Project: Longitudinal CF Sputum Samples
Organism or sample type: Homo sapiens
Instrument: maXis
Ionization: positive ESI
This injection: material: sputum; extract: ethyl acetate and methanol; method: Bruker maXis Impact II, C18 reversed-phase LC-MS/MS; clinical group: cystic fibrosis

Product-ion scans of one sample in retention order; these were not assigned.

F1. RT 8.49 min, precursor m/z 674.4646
       mz    I(rel)
  267.121       999
  323.187       752
  184.070       570
  415.172       443
  433.186       341
  527.300       299
  324.188       269
  489.254       220
  471.242       194
  472.236       141
  528.303       131
  193.077       113
  434.196       106
  268.123       103

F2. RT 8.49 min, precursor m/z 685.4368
       mz    I(rel)
  184.071       999
  685.433       999
  682.416        57
   89.053        55
  419.244        52
  553.359        50
  251.136        45
  363.137        45
  479.262        45
  437.259        44
  608.937        44
  164.000        43
  157.018        42
  683.435        42

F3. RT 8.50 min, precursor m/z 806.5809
       mz    I(rel)
  184.069       999
  605.554       227
  207.995       213
  146.976       206
  603.539       190
  747.486       188
  806.571       185
  623.492       177
  389.303       148
  337.267       143
  749.504       142
  185.074       135
  164.003       133
  804.666       132

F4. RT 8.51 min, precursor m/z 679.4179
       mz    I(rel)
  679.419       999
  184.071       870
  551.326       385
  552.336       342
  607.387       303
  608.394       282
  495.267       269
  663.452       252
  664.465       122
  496.268        91
  185.074        88
  439.208        61
  677.394        61
  444.825        53

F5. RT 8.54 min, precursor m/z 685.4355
       mz    I(rel)
  685.436       999
  184.070       664
  133.082        48
  496.282        41
  609.395        41
  196.085        38
  553.337        37
  235.138        35
  207.143        33
  601.447        32
  160.008        30
  308.302        30
  299.116        29
  471.285        29

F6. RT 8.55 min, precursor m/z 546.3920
       mz    I(rel)
  374.377       999
  119.082       569
  392.390       302
  375.380       295
  546.387       168
  263.124       115
  155.010        78
  393.394        73
  120.087        66
  318.308        55
   95.081        51
  375.170        51
  133.062        41
  472.348        41

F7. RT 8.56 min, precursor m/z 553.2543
       mz    I(rel)
  553.253       999
  225.044       164
  354.338       106
  434.380       105
  237.143        99
  419.185        91
  191.108        87
  121.100        85
  550.383        83
  412.288        82
   97.057        77
  189.155        74
  213.078        74
  517.006        72

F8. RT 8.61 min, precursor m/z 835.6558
       mz    I(rel)
  184.070       999
  747.483       349
  777.594       302
  776.586       249
  577.521       247
  361.270       240
  474.367       230
  652.592       183
  651.534       177
  835.660       169
  748.493       161
  389.380       152
  653.548       150
  207.995       140

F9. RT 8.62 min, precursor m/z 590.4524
       mz    I(rel)
  184.070       999
  104.103       819
  590.449       803
  588.433       276
  124.998       162
  181.024       133
  185.075        88
  240.095        74
   97.061        50
   86.089        47
  123.113        46
  241.098        45
  572.439        38
  104.125        37

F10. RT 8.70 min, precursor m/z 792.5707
       mz    I(rel)
  605.549       999
  184.071       720
  606.554       504
  607.555       104
  352.285        55
  603.527        55
  604.540        48
  185.074        48
  267.264        46
  790.629        40
  339.288        38
  608.562        32
  265.253        31
  341.305        30

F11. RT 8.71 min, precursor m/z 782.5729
       mz    I(rel)
  184.070       999
  389.304       183
  146.980       116
  599.496        68
  339.288        68
  185.072        65
  782.581        51
  597.483        46
  723.496        45
  780.551        45

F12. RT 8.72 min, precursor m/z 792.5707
       mz    I(rel)
  605.550       999
  184.071       744
  606.553       484
  607.559        97
  352.284        51
  341.304        46
  265.249        41
  603.533        40
  604.546        39
  790.631        36
  339.295        34
  185.075        32

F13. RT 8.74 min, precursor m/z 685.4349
       mz    I(rel)
  685.436       999
  184.072       143
  497.282        26
  553.341        25
  420.302        24
  552.328        22
  314.310        21
  608.390        20
  329.167        18
  272.253        18
  627.409        17
  666.469        17
  121.055        16
  609.404        16

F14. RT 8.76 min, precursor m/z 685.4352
       mz    I(rel)
  685.431       999
  184.070       174
  609.393        90
  496.267        60
  552.327        56
  497.267        39
  441.204        39
  184.095        36
  608.409        35
  355.214        32
  666.448        31
  665.458        30
  327.284        29
  369.163        28

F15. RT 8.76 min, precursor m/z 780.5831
       mz    I(rel)
  184.070       999
  389.302       513
  599.498       174
  723.499       167
  392.287       165
  146.976       164
  337.268       158
  390.315       107
  639.567       103
  307.300        87
  185.075        76
  339.286        70
  597.482        70
  722.468        69

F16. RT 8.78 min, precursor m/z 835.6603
       mz    I(rel)
  184.070       999
  776.594       387
  652.597       270
  747.494       250
  655.552       225
  361.271       222
  748.495       193
  185.073       176
  653.555       166
  207.997       158
  835.673       156
  363.287       152
  651.548       144
  337.271       133

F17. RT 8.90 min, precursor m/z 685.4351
       mz    I(rel)
  685.435       999
  184.071        33
  496.270        22
  609.397        18
  665.471        16
  553.330        14
  664.465        10
  497.261         9
  552.323         8
  608.387         8
  610.394         8
  235.129         7
  625.390         7
   99.076         7

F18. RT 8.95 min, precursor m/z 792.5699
       mz    I(rel)
  184.071       999
  605.550       832
  606.555       396
  185.073        79
  607.560        76
  790.640        62
  265.250        55
  341.302        44
  339.289        35
  352.289        34

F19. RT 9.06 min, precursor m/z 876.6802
       mz    I(rel)
  184.071       999
  876.676       606
  874.667       294
  817.605       283
  146.978       130
  671.642       123
  819.627       119
  818.617       109
  815.599       104
  672.643        90
  603.542        81
  159.099        80
  693.625        79
   86.090        71

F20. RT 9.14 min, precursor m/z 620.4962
       mz    I(rel)
  184.067       999
  539.997       410
  558.018       369
  620.492       304
  135.133       302
  277.171       294
  393.960       237
  416.018       235
   86.087       215
  104.096       190
  341.307       185
  558.404       180
  201.116       178
  253.136       178

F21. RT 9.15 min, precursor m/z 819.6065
       mz    I(rel)
  184.070       999
  185.072       148
  759.536       115
  186.077        67
  817.578        59
  760.557        47
  630.549        47
  763.558        41
  133.079        39
  631.564        37
  761.455        35
  635.538        34
  605.549        33
  633.585        31

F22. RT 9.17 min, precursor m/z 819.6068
       mz    I(rel)
  184.071       999
  759.524       154
  185.072       119
  760.551        62
  631.565        52
  819.614        52
  633.576        49
  763.558        49
  146.974        48
  186.073        44
  764.570        34
  817.582        33
  207.995        31
  634.581        31

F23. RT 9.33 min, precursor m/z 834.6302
       mz    I(rel)
  184.070       999
  389.312       174
  361.268       132
  651.540       126
  146.976       109
  775.514        97
  832.591        89
  653.546        84
  652.603        82
  776.576        72
  778.591        71
  831.706        71
  185.076        69
  308.295        69

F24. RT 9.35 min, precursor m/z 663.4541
       mz    I(rel)
  184.071       999
  495.263       341
  551.327       326
  439.204       140
  496.266       131
  552.332       124
  607.381        92
  553.346        77
  608.407        71
  663.457        55
  185.069        49
  661.538        45
  496.302        42
  384.142        40

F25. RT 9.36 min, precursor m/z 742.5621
       mz    I(rel)
  605.547       999
  184.071       974
  606.549       148
  603.528       138
  599.499        92
  604.539        86
  742.572        76
  601.527        47
  600.507        42
  725.565        42
  682.466        40
  339.284        39
  739.556        37
  146.978        36

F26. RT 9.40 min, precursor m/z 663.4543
       mz    I(rel)
  184.070       999
  495.264       666
  551.332       536
  439.199       395
  607.381       218
  552.329       191
  663.453       146
  440.197       122
  496.275       122
  363.170        98
  185.075        75
  564.532        61
  153.161        60
   95.079        56

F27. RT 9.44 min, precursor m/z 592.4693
       mz    I(rel)
  184.071       999
  104.104       996
  592.474       664
  590.449       278
  105.110       114
  208.100       108
  317.247        92
  169.050        91
  530.347        87
  124.991        80
  173.050        77
  279.125        74
  167.979        73
  589.534        70

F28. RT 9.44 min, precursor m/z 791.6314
       mz    I(rel)
  184.070       999
  605.551       540
  606.554       230
  185.073        88
  607.554        79
  791.630        40
  604.533        34
  339.287        32
  603.537        31

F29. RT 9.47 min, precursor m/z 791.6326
       mz    I(rel)
  184.070       999
  605.550       533
  606.556       191
  185.075        92
  607.560        54
  603.535        48
  339.290        35
  789.625        33
  604.534        32

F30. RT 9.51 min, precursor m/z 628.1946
       mz    I(rel)
  355.069       999
  223.059       469
  356.071       326
  371.098       255
  299.060       253
  225.041       240
  303.017       227
  359.028       219
  300.064       205
  285.008       179
  357.064       131
  281.051       130
  360.036       127
  341.017       115

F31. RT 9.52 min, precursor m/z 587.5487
       mz    I(rel)
  587.549       999
  104.106       121
  184.071        71
  530.381        67
  164.992        65
  374.163        58
   98.977        51
  473.245        51
  415.281        50
  529.354        48
  219.126        46
  584.903        42
   99.118        39
  225.120        38

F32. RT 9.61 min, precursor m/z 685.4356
       mz    I(rel)
  685.436       999
  184.070        61
  665.460        50
  496.257        48
  609.397        38
  553.335        38
  146.980        36
  683.439        32
  481.457        26
  362.307        25
  628.442        24
  299.235        23
  185.074        23
  497.283        23

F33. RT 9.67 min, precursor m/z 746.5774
       mz    I(rel)
  184.071       999
  605.549       397
  606.554       162
  185.073        50
  607.554        36

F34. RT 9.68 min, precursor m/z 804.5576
       mz    I(rel)
  184.071       999
  802.672        49
  599.500        46
  146.979        45
  804.559        43
  749.516        43
  621.490        43
  802.576        41
  185.070        40
  625.517        39
  603.545        37
  361.276        34
  746.484        31
  761.532        31

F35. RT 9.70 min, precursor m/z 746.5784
       mz    I(rel)
  184.071       999
  605.548       406
  606.553       197
  185.073        68
  607.552        60
  603.533        31

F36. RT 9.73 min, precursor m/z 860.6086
       mz    I(rel)
  518.490       999
  184.070       940
  262.248       817
  519.497       505
  500.485       325
  280.259       160
  842.595       145
  501.489       141
  263.254       120
  185.072        94
  536.501        77
  844.648        67
  281.282        63
  680.559        62

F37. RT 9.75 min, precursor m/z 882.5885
       mz    I(rel)
  882.590       999
  184.072       716
  879.702       101
  173.113        77
  124.993        74
  181.082        67
  410.186        63
  878.679        61
  521.260        59
  284.025        56
  307.985        54
  880.575        54
  469.206        53
  623.493        51

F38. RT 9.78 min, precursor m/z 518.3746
       mz    I(rel)
  361.194       999
  362.196       251
  417.259       167
  305.134       146
  418.255       128
  473.320       112
  363.194       106
  123.075        93
  165.089        81
  221.111        76
  184.068        74
  212.107        71
  306.141        66
  385.245        66

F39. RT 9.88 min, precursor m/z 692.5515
       mz    I(rel)
  184.072       999
  689.493       113
  207.213        95
  185.072        90
  121.093        86
   97.058        83
  393.186        83
  253.269        81
  191.101        73
  266.143        72
  184.039        70
  689.427        70
  313.287        67
  101.056        66

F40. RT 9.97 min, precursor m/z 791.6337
       mz    I(rel)
  184.070       999
  605.551       241
  606.552       170
  185.076        77
  186.076        54
  607.555        43
  791.628        31

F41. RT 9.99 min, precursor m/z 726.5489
       mz    I(rel)
  666.485       999
  339.291       969
  542.490       863
  667.488       427
  184.074       363
  585.523       321
  164.006       298
  337.270       245
  307.300       221
  390.277       206
  681.471       206
  265.252       201
  308.295       198
  146.980       195

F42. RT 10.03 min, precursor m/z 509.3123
       mz    I(rel)
  509.309       999
  377.213       101
  105.108        84
  166.116        72
  140.072        71
  310.308        70
  237.115        66
  376.216        65
  419.389        63
  507.222        58
  476.241        56
  154.028        55
  207.981        49
  347.317        48

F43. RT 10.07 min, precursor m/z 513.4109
       mz    I(rel)
  513.412       999
  121.094       122
  111.087        75
  246.126        61
  165.053        59
  109.093        58
  281.104        58
  151.143        53
  295.210        51
  319.224        48
  379.014        46
  141.088        44
  196.066        40

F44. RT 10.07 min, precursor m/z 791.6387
       mz    I(rel)
  184.071       999
  605.548       286
  606.548       101
  185.074        89
  186.072        46
  339.285        38

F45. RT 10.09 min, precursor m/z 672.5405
       mz    I(rel)
  184.071       999
  264.265       243
  236.234       117
  492.481        54
  265.270        45
  224.234        31

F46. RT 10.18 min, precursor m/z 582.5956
       mz    I(rel)
  282.275       999
  368.354       259
  281.289       216
  299.303       204
  537.535       166
  123.108       112
  177.117       107
  223.092       101
  369.354        96
  111.107        76
  296.258        73
  379.255        73
  145.056        68
  309.121        68

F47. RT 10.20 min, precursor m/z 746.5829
       mz    I(rel)
  184.071       999
  605.548       381
  606.550       180
  185.074        60
  607.552        41
  603.539        37

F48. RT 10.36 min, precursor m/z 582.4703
       mz    I(rel)
  368.353       999
  311.297       196
  369.351       164
  312.298       133
  281.302       129
  582.473       124
  115.041       106
  311.345        84
   84.075        69
  135.032        67
  282.279        61
  195.136        60
  310.313        59
  221.109        58

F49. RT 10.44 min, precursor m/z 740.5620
       mz    I(rel)
  740.564       999
  184.071       563
  603.538       118
  683.495       109
  146.977        73
  684.508        73
  362.274        66
  137.093        65
  537.664        59
  381.155        57
  196.118        56
  557.489        50
  395.196        45
  680.496        45

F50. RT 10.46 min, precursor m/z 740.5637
       mz    I(rel)
  740.565       999
  184.070       420
  683.496        91
  603.533        64
  681.485        36
  147.114        29
  284.293        28
  141.126        28
  599.512        28
  157.080        27
  184.118        24
  561.515        24
  309.161        24
  235.093        23

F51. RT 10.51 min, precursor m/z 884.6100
       mz    I(rel)
  884.607       999
  261.238        56
  881.711        37
  862.638        27
  507.405        26
  755.491        26
  520.512        25

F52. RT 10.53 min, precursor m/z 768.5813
       mz    I(rel)
  184.069       999
  768.590       172
   85.100        63
  728.462        55
  631.568        55
  627.539        54
  339.291        52
  709.516        52
  727.498        51
  605.542        47
  629.565        46
  710.557        46
  625.500        44
  725.513        43

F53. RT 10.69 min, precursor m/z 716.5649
       mz    I(rel)
  264.266       999
  184.070       848
  518.499       239
  536.497       208
  252.271       181
  577.516       179
  282.274       175
  265.274       147
  519.504       131
  537.505        90
   86.092        79
  185.074        74
  536.549        73
  538.518        73

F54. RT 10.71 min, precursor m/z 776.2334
       mz    I(rel)
  355.070       999
  184.070       616
  359.027       562
  371.100       503
  299.062       440
  356.069       373
  429.091       357
  223.061       310
  357.068       171
  297.086       146
  373.083       137
  430.091       124
  360.026       119
  341.019       112

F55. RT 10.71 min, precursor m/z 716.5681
       mz    I(rel)
  264.265       999
  184.072       430
  518.494       330
  265.272       325
  252.266       305
  536.512       184
  519.490       119
  282.285       100
  698.554        97
  506.489        94
  272.255        78
  266.280        73
  507.499        65
  655.481        56

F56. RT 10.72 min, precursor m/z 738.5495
       mz    I(rel)
  738.550       999
  184.071       550
  599.514       118
  599.548       100
  204.188        54
  145.993        40
  146.985        40
  339.285        39
  401.026        37
  693.507        36
  387.301        35
  300.080        34
  581.454        34
  537.519        32

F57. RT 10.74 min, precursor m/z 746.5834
       mz    I(rel)
  184.071       999
  605.550       329
  606.553       166
  385.271       120
  603.528        50
  185.073        50
  364.256        45
  122.104        39
  744.581        36
   86.090        35
  386.273        35
  247.241        34
  339.285        31

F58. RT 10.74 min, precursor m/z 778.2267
       mz    I(rel)
  355.070       999
  184.071       600
  299.059       597
  223.061       460
  356.071       275
  359.027       255
  371.097       250
  387.294       233
  300.071       223
  385.274       219
  429.086       199
  373.083       198
  164.002       152
  776.597       147

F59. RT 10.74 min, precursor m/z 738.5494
       mz    I(rel)
  738.545       999
  184.071       785
  736.499        66
  361.271        62
  683.504        59
  157.118        59
  466.464        58
  141.061        58
  735.479        53
  171.114        52
  312.147        52
  359.269        48
  185.069        46
  279.188        45

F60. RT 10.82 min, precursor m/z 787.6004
       mz    I(rel)
  184.071       999
  605.551       109
  787.607        60
  185.073        57
  124.998        41
  186.069        38
  339.284        37
  123.076        36
